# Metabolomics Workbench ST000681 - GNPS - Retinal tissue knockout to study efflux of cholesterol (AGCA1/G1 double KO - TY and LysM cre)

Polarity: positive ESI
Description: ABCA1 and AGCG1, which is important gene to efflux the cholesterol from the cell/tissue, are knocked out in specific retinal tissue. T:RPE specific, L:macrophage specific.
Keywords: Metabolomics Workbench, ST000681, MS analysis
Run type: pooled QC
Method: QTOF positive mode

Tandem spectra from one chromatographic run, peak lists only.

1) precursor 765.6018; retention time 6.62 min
Very strong (> 60 %) | 765.5948 763.5897
Strong (25–60 %) | 580.5361
Medium (5–25 %) | 624.5024 184.0720 186.0769 185.0769
Weak (≤ 5 %) | 579.5346 187.0802 623.5050

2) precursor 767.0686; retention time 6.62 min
Very strong (> 60 %) | 763.5917 580.5369
Strong (25–60 %) | 624.5052 626.5237
Medium (5–25 %) | 764.6000 184.0733 579.5343 186.0770 185.0754 625.5135

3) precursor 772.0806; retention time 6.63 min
Very strong (> 60 %) | 765.5980
Strong (25–60 %) | 767.5519 763.5922 626.5215 580.5372
Medium (5–25 %) | 624.5009 184.0730 760.5894 765.5197 764.5942

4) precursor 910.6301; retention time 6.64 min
Very strong (> 60 %) | 834.6001
Strong (25–60 %) | 184.0727
Medium (5–25 %) | 910.6286
Weak (≤ 5 %) | 524.3708 124.9997 550.3318 506.3676 725.5453 651.5303

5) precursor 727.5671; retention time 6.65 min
Very strong (> 60 %) | 700.5271 586.5258 337.2733
Strong (25–60 %) | 364.2607
Medium (5–25 %) | 559.5043 551.5027 692.5209 362.2764 585.5226 363.2802

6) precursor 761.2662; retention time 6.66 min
Very strong (> 60 %) | 184.0726
Strong (25–60 %) | 185.0750
Medium (5–25 %) | 759.1633 727.5441 586.5284 124.9997 700.5299
Weak (≤ 5 %) | 86.0973 184.9608 497.3421

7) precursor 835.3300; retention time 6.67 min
Very strong (> 60 %) | 184.0724
Strong (25–60 %) | 185.0745
Medium (5–25 %) | 832.9417 124.9996 184.8563
Weak (≤ 5 %) | 184.9614 86.0972 525.3742 524.3712 652.5337

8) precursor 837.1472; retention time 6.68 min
Very strong (> 60 %) | 184.0730
Strong (25–60 %) | 185.0759
Medium (5–25 %) | 835.6055 186.0774 652.5372 834.9332
Weak (≤ 5 %) | 124.9996

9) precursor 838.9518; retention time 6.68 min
Very strong (> 60 %) | 184.0729 836.6037
Strong (25–60 %) | 185.0760 186.0772
Medium (5–25 %) | 652.5355 654.5517 653.5457
Weak (≤ 5 %) | 187.0805 834.9392 124.9991

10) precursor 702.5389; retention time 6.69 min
Very strong (> 60 %) | 702.5341
Strong (25–60 %) | 561.5206
Medium (5–25 %) | 338.2760 339.2817 337.2701 365.2654 366.2658
Weak (≤ 5 %) | 364.2659 123.1150 461.2876

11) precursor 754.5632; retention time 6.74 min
Very strong (> 60 %) | 750.5501
Strong (25–60 %) | 361.2748 754.5658
Medium (5–25 %) | 390.2783 613.5439 609.5190 387.2888 184.0737
Weak (≤ 5 %) | 292.2994 364.2633

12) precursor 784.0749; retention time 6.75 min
Very strong (> 60 %) | 750.5455
Strong (25–60 %) | 754.5628 613.5453
Medium (5–25 %) | 361.2754 609.5234 390.2799 184.0731 387.2892 612.5416
Weak (≤ 5 %) | 611.5496

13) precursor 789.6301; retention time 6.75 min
Very strong (> 60 %) | 787.6052 184.0734
Medium (5–25 %) | 185.0767 186.0776
Weak (≤ 5 %) | 124.9995 604.5359 787.0955

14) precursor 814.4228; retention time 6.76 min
Very strong (> 60 %) | 810.6014 184.0734
Medium (5–25 %) | 673.5158 771.4937 185.0762 186.0777 629.5443
Weak (≤ 5 %) | 524.3705 125.0001 651.5367

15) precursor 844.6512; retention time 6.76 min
Very strong (> 60 %) | 814.5729
Strong (25–60 %) | 786.5985
Medium (5–25 %) | 673.5129 844.6447 810.6011 184.0729 771.4918
Weak (≤ 5 %) | 651.5294 629.5485 703.5606

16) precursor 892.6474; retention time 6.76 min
Very strong (> 60 %) | 860.6158
Medium (5–25 %) | 786.5998 184.0728 834.6011 814.5347 814.6146 892.6524 844.6390
Weak (≤ 5 %) | 673.5147 810.5971

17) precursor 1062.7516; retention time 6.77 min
Very strong (> 60 %) | 860.6167
Strong (25–60 %) | 1062.7445 834.5993
Medium (5–25 %) | 814.5739 786.6025 184.0739
Weak (≤ 5 %) | 892.6349 892.6737 832.5015 844.6487

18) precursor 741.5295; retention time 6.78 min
Very strong (> 60 %) | 520.5049 264.2668
Medium (5–25 %) | 560.5043 502.4995 282.2771 252.2645
Weak (≤ 5 %) | 490.4993 600.5075

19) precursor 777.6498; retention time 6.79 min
Very strong (> 60 %) | 777.6438
Strong (25–60 %) | 752.5592 611.5394 184.0730
Medium (5–25 %) | 745.6190 604.5328 719.5771
Weak (≤ 5 %) | 520.5065 636.5425 745.5585

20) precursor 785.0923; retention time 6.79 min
Very strong (> 60 %) | 777.6459
Strong (25–60 %) | 184.0729 752.5548
Medium (5–25 %) | 611.5375 777.5540 719.5738 745.6113 636.5414 604.5352
Weak (≤ 5 %) | 388.2897

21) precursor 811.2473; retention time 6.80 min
Very strong (> 60 %) | 184.0723
Strong (25–60 %) | 185.0752 651.5337
Medium (5–25 %) | 809.0159 808.5818
Weak (≤ 5 %) | 124.9993 525.3690 86.0975

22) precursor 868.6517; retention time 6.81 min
Very strong (> 60 %) | 810.5988
Strong (25–60 %) | 811.6049 868.6495
Medium (5–25 %) | 850.6118 651.5334 184.0721 792.5535 820.5974
Weak (≤ 5 %) | 679.5567 727.5614

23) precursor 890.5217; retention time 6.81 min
Very strong (> 60 %) | 810.5989
Medium (5–25 %) | 868.6429 811.6035 830.4943 184.0722 850.6092 651.5309 792.5588
Weak (≤ 5 %) | 727.5710 820.5839

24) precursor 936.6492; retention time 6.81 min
Very strong (> 60 %) | 810.6006 936.6461
Strong (25–60 %) | 830.4926
Medium (5–25 %) | 868.6526 184.0721 811.6027 850.6219 787.4568 651.5317 792.5489

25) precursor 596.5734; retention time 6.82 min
Very strong (> 60 %) | 59.0632
Weak (≤ 5 %) | 264.2693 594.6616 561.5504 579.5545

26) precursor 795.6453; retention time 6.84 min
Very strong (> 60 %) | 654.5435
Medium (5–25 %) | 652.5377 653.5419 762.5908
Weak (≤ 5 %) | 184.0733 651.5333 385.2746 793.0278

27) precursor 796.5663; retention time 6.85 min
Very strong (> 60 %) | 796.5757
Strong (25–60 %) | 654.5459 655.5485 607.5656
Medium (5–25 %) | 653.5411 652.5397 627.5331
Weak (≤ 5 %) | 184.0732 779.5776 341.3061

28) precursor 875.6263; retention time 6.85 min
Very strong (> 60 %) | 796.5745 651.5325
Strong (25–60 %) | 655.5463 607.5607
Medium (5–25 %) | 875.6229 653.5421 654.5463 627.5333 774.5401 795.5654

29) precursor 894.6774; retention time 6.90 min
Very strong (> 60 %) | 848.6158
Strong (25–60 %) | 836.6119 753.5801
Medium (5–25 %) | 184.0728
Weak (≤ 5 %) | 744.5888

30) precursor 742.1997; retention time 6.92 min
Very strong (> 60 %) | 730.5361 385.2740
Strong (25–60 %) | 627.5273
Medium (5–25 %) | 713.5140 695.5035 546.5223 311.2350
Weak (≤ 5 %) | 293.2249 341.3032 262.2552

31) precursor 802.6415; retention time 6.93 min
Very strong (> 60 %) | 744.5888 776.5969
Strong (25–60 %) | 774.5988
Medium (5–25 %) | 184.0724 413.3044 390.2731 635.5359
Weak (≤ 5 %) | 661.5555 364.2632 185.0774

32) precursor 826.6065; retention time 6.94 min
Very strong (> 60 %) | 744.5893
Strong (25–60 %) | 802.6057 776.5890 774.5970 826.6073
Medium (5–25 %) | 184.0727 413.3030 627.5325 768.5504 390.2764

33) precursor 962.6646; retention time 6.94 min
Very strong (> 60 %) | 962.6624
Strong (25–60 %) | 744.5881
Medium (5–25 %) | 802.5985 826.6087 184.0738 776.5888 627.5303 774.5994 768.5495
Weak (≤ 5 %) | 413.3039

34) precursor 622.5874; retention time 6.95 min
Very strong (> 60 %) | 622.5891
Strong (25–60 %) | 59.0634
Medium (5–25 %) | 413.2663
Weak (≤ 5 %) | 546.5256 262.2517 301.1430 564.5358 620.6179

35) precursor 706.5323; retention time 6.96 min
Very strong (> 60 %) | 622.5876 706.5391
Medium (5–25 %) | 361.2740 565.5176 385.2743 413.2681
Weak (≤ 5 %) | 689.5132 546.5237 203.1792 184.0738

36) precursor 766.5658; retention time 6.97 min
Very strong (> 60 %) | 766.5690
Strong (25–60 %) | 752.5586
Medium (5–25 %) | 611.5388 707.4955 389.3048 363.2890
Weak (≤ 5 %) | 625.5200 364.2608 390.2780 706.5453

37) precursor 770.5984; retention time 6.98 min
Very strong (> 60 %) | 629.5428 627.5344
Strong (25–60 %) | 184.0735
Medium (5–25 %) | 768.5575 341.3053 628.5369
Weak (≤ 5 %) | 342.3083 709.5145 343.3123 768.1329

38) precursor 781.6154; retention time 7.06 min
Very strong (> 60 %) | 184.0729 762.6007
Medium (5–25 %) | 524.3701
Weak (≤ 5 %) | 125.0000 506.3618 722.5489 579.5319 478.3301 492.3430 598.5510

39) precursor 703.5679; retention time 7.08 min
Very strong (> 60 %) | 574.5173 340.2923
Strong (25–60 %) | 339.2894 562.5273 364.2605
Medium (5–25 %) | 365.2646 314.2774 313.2752 682.5408 391.2782

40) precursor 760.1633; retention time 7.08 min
Very strong (> 60 %) | 184.0729 703.5480
Medium (5–25 %) | 340.2930 339.2905 574.5158 562.5239 185.0760 364.2602 365.2644
Weak (≤ 5 %) | 313.2754

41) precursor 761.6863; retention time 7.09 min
Very strong (> 60 %) | 184.0731
Medium (5–25 %) | 185.0759
Weak (≤ 5 %) | 742.6321 186.0765 703.5528 124.9986 759.6399

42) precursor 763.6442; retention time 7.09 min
Very strong (> 60 %) | 184.0727
Strong (25–60 %) | 185.0749
Medium (5–25 %) | 761.1730 761.6225 124.9995 184.9605
Weak (≤ 5 %) | 760.6315 184.8554 525.3737 86.0972

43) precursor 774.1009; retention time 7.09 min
Very strong (> 60 %) | 184.0734 763.6058
Medium (5–25 %) | 185.0763
Weak (≤ 5 %) | 124.9999 762.6052 525.3745 524.3695 580.5365

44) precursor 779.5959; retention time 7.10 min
Very strong (> 60 %) | 385.2744
Strong (25–60 %) | 638.5585 392.2932
Medium (5–25 %) | 387.2805 386.2778 635.5423 294.3163 388.2833 394.2979 393.2966

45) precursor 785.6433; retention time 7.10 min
Very strong (> 60 %) | 725.5086 601.5164 779.5714
Strong (25–60 %) | 726.5133 579.5303 602.5137 184.0724
Medium (5–25 %) | 638.5562 146.9815 580.5421

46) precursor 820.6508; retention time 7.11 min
Very strong (> 60 %) | 762.6014
Strong (25–60 %) | 653.5522 794.5740 679.5672
Medium (5–25 %) | 184.0733 785.5869 784.5797
Weak (≤ 5 %) | 726.5173 341.3060 725.5103

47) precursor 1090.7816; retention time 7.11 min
Very strong (> 60 %) | 762.6027
Strong (25–60 %) | 820.6093 1090.7799 679.5677
Medium (5–25 %) | 184.0724 653.5497 794.5791
Weak (≤ 5 %) | 785.5867 784.5798 341.3053

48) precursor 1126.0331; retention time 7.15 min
Very strong (> 60 %) | 788.6121
Medium (5–25 %) | 534.5214 184.0727 552.5338 1104.0532
Weak (≤ 5 %) | 524.3678 605.5483 640.6158 504.3502 574.5263

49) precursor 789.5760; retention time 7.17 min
Very strong (> 60 %) | 184.0726
Strong (25–60 %) | 185.0747
Medium (5–25 %) | 787.1044 124.9998 184.8565 525.3749
Weak (≤ 5 %) | 184.9624 524.3712 86.0974 606.5532

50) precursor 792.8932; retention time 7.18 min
Very strong (> 60 %) | 789.6201 184.0729
Strong (25–60 %) | 651.5350 185.0757 186.0775
Medium (5–25 %) | 652.5376 187.0805
Weak (≤ 5 %) | 790.1045 124.9994

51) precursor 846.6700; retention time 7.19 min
Very strong (> 60 %) | 788.6143
Medium (5–25 %) | 846.6685 184.0732
Weak (≤ 5 %) | 792.6293

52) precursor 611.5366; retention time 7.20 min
Very strong (> 60 %) | 605.3161 279.1153
Strong (25–60 %) | 223.0524
Medium (5–25 %) | 611.5389 271.2058 335.1776 297.1248 343.0859 215.1434 241.0595

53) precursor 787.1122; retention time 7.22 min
Very strong (> 60 %) | 637.5566 387.2904
Strong (25–60 %) | 778.5789 392.2938
Medium (5–25 %) | 184.0731 294.3161 307.3005
Weak (≤ 5 %) | 185.0752 415.3218 354.2816

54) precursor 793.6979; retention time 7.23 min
Very strong (> 60 %) | 791.6263
Strong (25–60 %) | 652.5369
Medium (5–25 %) | 184.0731 651.5366
Weak (≤ 5 %) | 185.0771 186.0780 735.5723

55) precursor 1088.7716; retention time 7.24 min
Very strong (> 60 %) | 814.6319 1088.7682
Strong (25–60 %) | 184.0732

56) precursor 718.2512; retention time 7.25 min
Very strong (> 60 %) | 515.4129
Strong (25–60 %) | 329.2135
Medium (5–25 %) | 532.4396 184.0722 143.0159 577.5224
Weak (≤ 5 %) | 347.2247 161.0252

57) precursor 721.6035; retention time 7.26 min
Very strong (> 60 %) | 580.5368
Medium (5–25 %) | 579.5351
Weak (≤ 5 %) | 718.5770 515.4146 578.6847

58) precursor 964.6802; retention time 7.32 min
Very strong (> 60 %) | 818.5691 964.6792 776.6135
Medium (5–25 %) | 184.0731 677.5486 760.5870 775.5229
Weak (≤ 5 %) | 385.2720 776.5330 655.5754

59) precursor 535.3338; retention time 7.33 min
Very strong (> 60 %) | 535.3311 413.2648
Medium (5–25 %) | 301.1353
Weak (≤ 5 %) | 265.2712 147.1136 235.0555 291.1134 264.2686 329.1664 441.2933

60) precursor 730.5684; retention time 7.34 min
Very strong (> 60 %) | 313.2739
Strong (25–60 %) | 658.5414
Medium (5–25 %) | 385.2726 641.5132 623.4990 730.5710 589.5549 311.2356 293.2283
Weak (≤ 5 %) | 624.6064
